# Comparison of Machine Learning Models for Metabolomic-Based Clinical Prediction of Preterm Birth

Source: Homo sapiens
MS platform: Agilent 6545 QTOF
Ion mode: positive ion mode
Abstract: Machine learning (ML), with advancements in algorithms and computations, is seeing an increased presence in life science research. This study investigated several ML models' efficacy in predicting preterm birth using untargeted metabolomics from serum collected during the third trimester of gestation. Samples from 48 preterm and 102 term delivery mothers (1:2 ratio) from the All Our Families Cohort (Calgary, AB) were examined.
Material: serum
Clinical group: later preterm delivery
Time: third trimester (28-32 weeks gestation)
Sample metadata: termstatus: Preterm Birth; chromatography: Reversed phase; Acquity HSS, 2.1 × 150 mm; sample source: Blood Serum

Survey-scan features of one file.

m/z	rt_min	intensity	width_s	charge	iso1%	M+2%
202.107	3.37	1.1e3	4	-	-	-
170.081	3.37	8.2e2	3	-	-	-
395.177	3.37	7.8e2	5	-	-	-
521.333	3.38	1.6e3	3	1	23	30
316.162	3.38	7.7e2	6	-	-	-
228.132	3.38	7.5e2	3	-	-	-
211.144	3.39	8.3e2	5	-	-	-
437.311	3.39	6.9e2	4	-	-	-
194.118	3.39	5.2e2	8	-	-	-
321.141	3.39	2.7e3	3	1	15	-
298.096	3.39	7.9e2	3	-	-	-
225.122	3.40	2.7e3	3	-	-	-
120.081	3.40	1.7e3	4	-	-	-
249.157	3.40	1.3e3	4	-	-	-
156.102	3.40	6.5e2	7	-	-	-
267.169	3.40	1.4e3	4	-	-	-
269.099	3.40	1.3e3	14	-	-	-
299.159	3.40	1.3e3	3	-	-	-
187.088	3.41	2.9e3	3	-	-	-
239.147	3.41	1.7e3	3	-	-	-
139.052	3.41	1.0e3	3	-	-	-
358.183	3.41	5.8e2	3	-	-	-
233.089	3.41	5.3e2	4	-	-	-
87.028	3.41	9.5e2	4	-	-	-
323.100	3.41	6.6e2	3	-	-	-
102.092	3.41	5.6e2	6	-	-	-
223.144	3.42	1.9e3	4	-	-	-
133.052	3.42	7.8e2	3	-	-	-
107.542	3.42	6.6e2	3	-	-	-
135.101	3.42	4.0e3	3	-	-	-
219.054	3.42	1.9e3	4	-	-	-
111.044	3.42	1.6e3	3	-	-	-
173.018	3.42	1.4e3	3	-	-	-
144.102	3.42	1.4e3	3	-	-	-
180.064	3.42	1.3e3	6	-	-	-
167.002	3.42	1.3e3	4	-	-	-
190.083	3.42	7.6e2	2	-	-	-
126.091	3.42	7.3e2	3	-	-	-
151.039	3.43	8.7e2	3	-	-	-
73.065	3.43	8.5e2	2	-	-	-
285.148	3.43	6.4e2	5	-	-	-
346.173	3.44	8.4e2	7	-	-	-
548.379	3.44	6.7e2	9	-	-	-
205.045	3.44	6.5e2	4	-	-	-
117.103	3.44	1.1e3	3	-	-	-
307.162	3.44	9.8e2	8	-	-	-
367.183	3.45	2.0e3	9	1	15	-
478.251	3.45	3.4e3	7	1	18	-
203.054	3.45	1.9e3	6	-	-	-
569.291	3.45	1.7e3	4	1	27	-
241.154	3.45	1.5e3	4	-	-	-
693.366	3.45	9.9e2	3	1	37	-
542.293	3.46	3.0e3	3	1	28	-
379.183	3.46	1.9e3	4	-	-	-
200.128	3.46	1.5e3	3	-	-	-
406.194	3.46	9.4e2	3	-	-	-
391.201	3.46	8.9e2	5	-	-	-
130.065	3.46	3.3e3	4	1	12	-
143.072	3.46	2.9e3	4	-	-	-
117.058	3.46	1.6e3	3	-	-	-
115.054	3.46	1.2e3	3	-	-	-
239.140	3.46	1.1e3	3	-	-	-
431.167	3.46	7.2e2	2	-	-	-
651.222	3.46	7.1e2	3	-	-	-
420.209	3.46	6.9e2	5	-	-	-
142.065	3.47	2.0e3	4	-	-	-
160.076	3.47	1.6e3	4	-	-	-
289.049	3.47	1.4e3	4	-	-	-
447.133	3.47	9.4e2	3	-	-	-
335.091	3.47	7.9e2	5	-	-	-
142.539	3.47	6.9e2	4	-	-	-
243.045	3.47	6.1e2	4	-	-	-
209.079	3.47	4.0e3	4	1	14	-
249.060	3.47	2.3e3	5	-	-	-
270.094	3.47	1.9e3	3	-	-	-
302.147	3.47	1.8e3	3	-	-	-
91.055	3.47	9.4e2	4	-	-	-
635.324	3.47	8.0e2	4	-	-	-
462.219	3.47	5.5e2	11	-	-	-
531.277	3.47	5.4e2	5	-	-	-
431.225	3.48	2.6e3	2	-	-	-
122.026	3.48	8.6e2	3	-	-	-
306.039	3.48	6.7e2	6	-	-	-
301.125	3.48	3.6e3	5	-	-	-
256.115	3.48	8.5e2	8	-	-	-
235.106	3.48	6.0e2	5	-	-	-
238.107	3.49	1.5e3	4	-	-	-
208.101	3.49	5.5e2	3	-	-	-
515.282	3.50	2.0e3	3	1	27	-
200.091	3.50	9.1e2	5	-	-	-
237.110	3.50	5.4e2	5	-	-	-
114.092	3.50	3.7e3	3	-	-	-
464.235	3.50	2.0e3	4	1	20	-
289.125	3.51	2.7e3	4	1	10	-
297.093	3.51	1.1e3	6	-	-	-
172.052	3.51	2.2e3	3	-	-	-
373.191	3.51	1.0e3	15	-	-	-
185.114	3.52	3.5e3	3	1	11	-
299.112	3.52	9.2e2	7	-	-	-
174.049	3.52	6.8e2	3	-	-	-
258.109	3.52	6.1e2	5	-	-	-
233.063	3.52	1.5e3	3	-	-	-
96.081	3.52	8.2e2	3	-	-	-
240.122	3.52	8.1e2	5	-	-	-
295.115	3.52	6.7e2	3	-	-	-
236.128	3.53	4.1e3	3	1	15	-
289.089	3.53	3.4e3	3	1	11	-
193.083	3.53	2.6e3	4	-	-	-
115.076	3.53	9.3e2	4	-	-	-
258.187	3.53	9.1e2	3	-	-	-
173.108	3.53	1.3e3	3	-	-	-
102.092	3.53	8.4e2	4	-	-	-
189.124	3.54	1.7e3	3	-	-	-
177.050	3.54	6.4e2	4	-	-	-
284.160	3.54	5.6e2	4	-	-	-
506.246	3.55	4.1e3	8	1	17	-
231.170	3.55	3.6e3	3	1	13	-
167.068	3.55	2.6e3	5	-	-	-
397.305	3.55	2.6e3	3	1	23	-
602.313	3.55	1.4e3	3	1	31	-
253.154	3.55	8.3e2	4	-	-	-
388.183	3.55	7.3e2	5	-	-	-
286.125	3.55	6.5e2	4	-	-	-
374.202	3.55	5.7e2	3	-	-	-
404.214	3.56	3.3e3	7	-	-	-
271.115	3.56	3.1e3	4	1	14	-
197.128	3.56	2.2e3	7	-	-	-
337.172	3.56	2.0e3	4	1	14	-
291.132	3.56	9.4e2	4	-	-	-
575.303	3.56	6.7e2	4	-	-	-
95.050	3.56	6.4e2	4	-	-	-
543.281	3.56	9.5e2	2	-	-	-
97.991	3.56	8.8e2	4	-	-	-
85.013	3.56	6.3e2	4	-	-	-
106.027	3.56	5.7e2	4	-	-	-
150.044	3.57	3.6e3	3	2	15	-
261.064	3.57	2.8e3	4	1	13	-
299.080	3.57	2.4e3	2	1	13	-
96.521	3.57	1.6e3	4	-	-	-
210.044	3.57	1.4e3	3	-	-	-
131.036	3.57	3.1e3	4	-	-	-
187.096	3.57	2.0e3	4	-	-	-
226.016	3.57	1.3e3	4	-	-	-
379.133	3.57	8.2e2	3	-	-	-
285.119	3.57	6.1e2	1	-	-	-
193.045	3.57	5.9e2	4	-	-	-
582.297	3.58	1.1e3	3	-	-	-
195.149	3.58	8.9e2	3	-	-	-
325.125	3.58	7.4e2	4	-	-	-
542.294	3.58	4.2e3	3	-	-	-
448.240	3.58	2.0e3	5	1	22	-
165.138	3.58	1.0e3	3	-	-	-
215.023	3.58	8.5e2	4	-	-	-
545.293	3.59	2.9e3	6	-	-	-
103.590	3.59	2.5e3	3	-	-	-
168.100	3.59	1.5e3	5	-	-	-
617.314	3.59	1.3e3	12	-	-	-
148.112	3.59	1.3e3	4	-	-	-
56.050	3.59	1.3e3	3	-	-	-
126.593	3.59	8.1e2	4	-	-	-
273.157	3.59	6.3e2	3	-	-	-
319.162	3.60	4.1e3	10	1	17	-
418.228	3.60	3.5e3	9	1	20	-
184.170	3.60	2.5e3	3	1	11	-
410.227	3.60	1.9e3	6	1	25	-
543.283	3.60	1.6e3	4	-	-	-
128.107	3.60	9.2e2	4	-	-	-
211.058	3.60	8.9e2	3	-	-	-
200.128	3.60	7.8e2	3	-	-	-
345.151	3.60	5.2e2	8	-	-	-
132.102	3.61	2.9e3	4	-	-	-
106.042	3.61	8.5e2	3	-	-	-
112.112	3.61	5.3e2	3	-	-	-
158.118	3.61	2.8e3	3	-	-	-
182.080	3.61	1.7e3	5	-	-	-
259.151	3.61	1.7e3	3	-	-	-
243.120	3.61	1.5e3	4	-	-	-
216.055	3.62	7.3e2	3	-	-	-
194.079	3.62	7.3e2	7	-	-	-
271.165	3.62	5.5e2	3	-	-	-
180.100	3.62	1.8e3	4	-	-	-
275.136	3.62	1.8e3	9	1	21	-
374.203	3.62	7.1e2	3	-	-	-
515.282	3.62	6.8e2	3	-	-	-
142.159	3.62	5.8e2	2	-	-	-
221.078	3.63	2.6e3	8	-	-	-
175.084	3.63	7.6e2	4	-	-	-
189.124	3.63	2.5e3	4	-	-	-
437.224	3.64	1.0e3	3	-	-	-
222.075	3.64	7.0e2	4	-	-	-
556.308	3.65	5.5e2	5	-	-	-
215.089	3.65	2.4e3	4	-	-	-
193.997	3.65	9.3e2	42	-	-	-
245.099	3.66	2.6e3	4	-	-	-
244.154	3.66	7.1e2	5	-	-	-
161.058	3.66	6.3e2	4	-	-	-
97.036	3.66	2.7e3	4	-	-	-
413.214	3.66	2.4e3	5	1	19	-
198.043	3.66	1.7e3	3	-	-	-
227.175	3.66	1.6e3	3	-	-	-
96.081	3.66	5.5e2	3	-	-	-
102.092	3.67	3.0e3	7	-	-	-
249.157	3.67	2.4e3	3	-	-	-
171.099	3.67	1.9e3	4	-	-	-
117.549	3.67	1.3e3	3	-	-	-
185.106	3.67	7.2e2	3	-	-	-
207.063	3.67	1.0e3	12	-	-	-
198.083	3.68	7.8e2	4	-	-	-
213.073	3.68	1.4e3	4	-	-	-
172.097	3.68	8.9e2	3	-	-	-
294.167	3.69	7.5e2	3	-	-	-
158.096	3.69	6.8e2	6	-	-	-
272.185	3.69	2.4e3	3	1	15	-
303.141	3.69	2.3e3	9	1	14	-
531.314	3.69	1.8e3	3	1	26	-
184.097	3.69	1.6e3	4	-	-	-
254.175	3.69	8.6e2	4	-	-	-
265.115	3.69	6.5e2	4	-	-	-
344.157	3.70	1.8e3	3	-	-	-
283.173	3.71	1.1e3	2	-	-	-
265.190	3.71	8.0e2	3	-	-	-
300.204	3.71	7.5e2	2	-	-	-
238.105	3.71	1.5e3	4	-	-	-
287.160	3.71	1.1e3	6	2	35	-
161.064	3.71	1.0e3	3	-	-	-
107.966	3.71	7.3e2	22	-	-	-
259.115	3.71	5.8e2	11	-	-	-
217.098	3.72	2.2e3	3	-	-	-
185.114	3.72	1.5e3	3	-	-	-
112.076	3.72	6.7e2	3	-	-	-
245.045	3.72	5.4e2	4	-	-	-
293.190	3.72	5.4e2	3	-	-	-
81.018	3.72	2.0e3	3	-	-	-
136.047	3.72	1.1e3	4	-	-	-
102.032	3.72	1.0e3	4	-	-	-
160.064	3.72	1.0e3	3	-	-	-
130.030	3.72	9.8e2	3	-	-	-
206.088	3.72	6.7e2	3	-	-	-
338.133	3.72	5.4e2	4	-	-	-
163.073	3.73	4.2e3	3	-	-	-
225.044	3.73	3.6e3	3	1	10	-
122.045	3.73	2.6e3	4	-	-	-
142.054	3.73	1.1e3	3	-	-	-
180.579	3.73	1.0e3	3	-	-	-
297.094	3.73	8.7e2	3	-	-	-
127.041	3.73	7.6e2	3	-	-	-
242.033	3.73	7.2e2	3	-	-	-
99.080	3.73	7.0e2	3	-	-	-
122.546	3.73	5.2e2	6	-	-	-
131.050	3.73	2.7e3	4	-	-	-
335.157	3.73	2.3e3	3	1	19	-
228.092	3.73	2.1e3	3	-	-	-
169.086	3.73	1.6e3	6	-	-	-
110.536	3.73	1.2e3	4	-	-	-
151.076	3.73	8.7e2	3	-	-	-
243.054	3.73	6.5e2	7	-	-	-
205.102	3.73	6.1e2	2	-	-	-
156.139	3.74	7.0e2	4	-	-	-
273.129	3.74	6.3e2	12	-	-	-
365.177	3.74	1.1e3	6	-	-	-
653.361	3.74	1.0e3	5	-	-	-
249.157	3.76	2.9e3	3	1	13	-
352.222	3.76	1.0e3	3	-	-	-
252.133	3.76	6.6e2	2	-	-	-
264.122	3.76	7.0e2	4	-	-	-
245.099	3.77	2.1e3	4	-	-	-
159.112	3.77	1.4e3	3	-	-	-
499.251	3.77	1.1e3	2	-	-	-
122.054	3.77	7.0e2	9	-	-	-
333.177	3.77	5.4e2	6	-	-	-
330.178	3.77	2.9e3	3	1	15	-
335.100	3.77	6.2e2	6	-	-	-
341.117	3.77	5.2e2	3	-	-	-
140.107	3.78	2.4e3	3	-	-	-
239.138	3.78	1.9e3	4	-	-	-
283.166	3.78	6.0e2	4	-	-	-
190.084	3.78	4.1e3	3	1	12	-
185.079	3.78	1.9e3	3	-	-	-
211.144	3.78	7.2e2	3	-	-	-
155.107	3.78	6.1e2	5	-	-	-
168.055	3.78	5.3e2	7	-	-	-
249.070	3.79	1.6e3	7	-	-	-
237.110	3.79	5.6e2	5	-	-	-
133.539	3.79	1.6e3	4	-	-	-
266.135	3.79	7.0e2	5	-	-	-
236.089	3.79	6.6e2	4	-	-	-
105.070	3.79	6.1e2	3	-	-	-
113.025	3.79	6.0e2	7	-	-	-
388.183	3.80	1.2e3	4	-	-	-
205.106	3.80	1.1e3	4	-	-	-
187.096	3.80	1.1e3	8	-	-	-
142.544	3.80	6.3e2	6	-	-	-
159.049	3.80	5.7e2	4	-	-	-
168.101	3.81	1.5e3	3	-	-	-
556.309	3.81	9.7e2	6	-	-	-
617.314	3.81	9.5e2	6	-	-	-
432.209	3.81	9.4e2	4	-	-	-
221.079	3.81	3.6e3	4	1	12	-
171.113	3.81	3.5e3	3	-	-	-
144.102	3.81	2.0e3	4	-	-	-
448.240	3.81	1.7e3	6	1	22	-
125.107	3.81	1.6e3	4	-	-	-
344.157	3.81	1.2e3	3	-	-	-
501.266	3.81	9.7e2	7	1	27	-
728.381	3.81	5.7e2	7	-	-	-
293.098	3.81	5.7e2	6	-	-	-
410.227	3.81	5.2e2	3	-	-	-
193.083	3.82	1.2e3	6	-	-	-
174.058	3.82	1.0e3	4	-	-	-
283.114	3.82	7.9e2	6	-	-	-
464.235	3.82	6.9e2	4	-	-	-
483.256	3.82	3.1e3	7	-	-	-
102.092	3.82	2.1e3	3	-	-	-
295.129	3.82	1.7e3	3	-	-	-
263.135	3.82	6.5e2	5	-	-	-
156.102	3.82	6.1e2	5	-	-	-
197.128	3.83	1.7e3	4	-	-	-
158.154	3.83	1.6e3	3	-	-	-
315.148	3.83	7.2e2	3	3	58	-
177.052	3.83	6.6e2	5	-	-	-
506.303	3.83	5.5e2	11	-	-	-
197.079	3.83	2.3e3	7	1	13	-
182.034	3.83	2.0e3	3	-	-	-
160.052	3.83	1.8e3	4	-	-	-
243.084	3.83	7.3e2	6	-	-	-
184.031	3.83	6.3e2	4	-	-	-
180.070	3.83	6.1e2	3	-	-	-
243.120	3.84	3.9e3	4	1	13	-
240.121	3.84	9.7e2	4	-	-	-
484.260	3.84	7.0e2	6	-	-	-
188.070	3.84	4.2e3	4	1	12	-
169.134	3.84	2.8e3	3	-	-	-
294.133	3.84	1.0e3	6	-	-	-
328.160	3.84	8.7e2	3	-	-	-
355.096	3.84	6.8e2	3	-	-	-
175.043	3.84	6.6e2	3	-	-	-
290.158	3.84	6.3e2	4	-	-	-
529.292	3.85	1.4e3	9	-	-	-
291.132	3.85	1.2e3	4	-	-	-
361.172	3.85	1.1e3	3	-	-	-
281.134	3.85	5.5e2	13	-	-	-
225.073	3.85	2.3e3	5	-	-	-
490.251	3.85	8.9e2	3	-	-	-
111.081	3.85	5.2e2	7	-	-	-
295.078	3.87	1.2e3	3	-	-	-
307.128	3.87	1.1e3	7	-	-	-
215.089	3.87	9.8e2	4	-	-	-
171.065	3.87	9.1e2	5	-	-	-
524.283	3.87	7.4e2	3	-	-	-
195.099	3.87	2.7e3	4	-	-	-
299.146	3.87	2.0e3	5	-	-	-
505.300	3.87	1.9e3	11	-	-	-
195.062	3.87	5.5e2	9	-	-	-
375.056	3.88	6.6e2	3	-	-	-
153.052	3.88	5.9e2	4	-	-	-
272.125	3.88	5.9e2	4	-	-	-
123.117	3.88	5.8e2	7	-	-	-
180.100	3.88	1.8e3	7	-	-	-
193.047	3.89	2.6e3	4	-	-	-
256.025	3.89	6.4e2	4	-	-	-
224.164	3.89	1.3e3	5	-	-	-
250.083	3.89	9.1e2	6	-	-	-
242.175	3.90	4.0e3	4	1	19	-
138.091	3.90	1.7e3	4	-	-	-
446.229	3.90	1.0e3	8	-	-	-
194.079	3.90	8.4e2	4	-	-	-
181.084	3.90	4.2e3	4	-	-	-
330.178	3.90	1.9e3	3	-	-	-
240.159	3.90	8.0e2	3	-	-	-
196.096	3.90	6.5e2	6	-	-	-
258.206	3.91	8.3e2	3	-	-	-
208.095	3.92	1.7e3	3	-	-	-
360.188	3.92	6.1e2	19	-	-	-
144.102	3.93	3.4e3	4	1	13	-
214.008	3.93	2.7e3	4	-	-	-
213.073	3.93	1.1e3	5	-	-	-
146.057	3.93	8.2e2	8	-	-	-
101.060	3.93	6.6e2	4	-	-	-
247.173	3.93	6.1e2	5	-	-	-
125.060	3.93	3.7e3	3	-	-	-
445.230	3.93	3.7e3	5	-	-	-
122.097	3.93	3.5e3	4	-	-	-
125.107	3.93	1.7e3	4	-	-	-
147.041	3.93	1.5e3	3	-	-	-
88.039	3.93	1.2e3	4	-	-	-
191.029	3.93	9.6e2	4	-	-	-
280.122	3.93	6.7e2	10	-	-	-
245.126	3.94	2.5e3	2	1	16	-
225.159	3.94	2.5e3	4	-	-	-
289.125	3.94	2.2e3	4	-	-	-
521.295	3.94	1.1e3	10	-	-	-
338.193	3.94	1.1e3	3	-	-	-
128.071	3.94	6.2e2	7	-	-	-
172.097	3.94	5.8e2	4	-	-	-
323.112	3.94	5.6e2	3	-	-	-
223.144	3.94	5.3e2	4	-	-	-
194.117	3.94	2.5e3	4	-	-	-
178.084	3.94	1.9e3	4	-	-	-
125.541	3.94	1.7e3	6	-	-	-
327.200	3.94	1.3e3	3	-	-	-
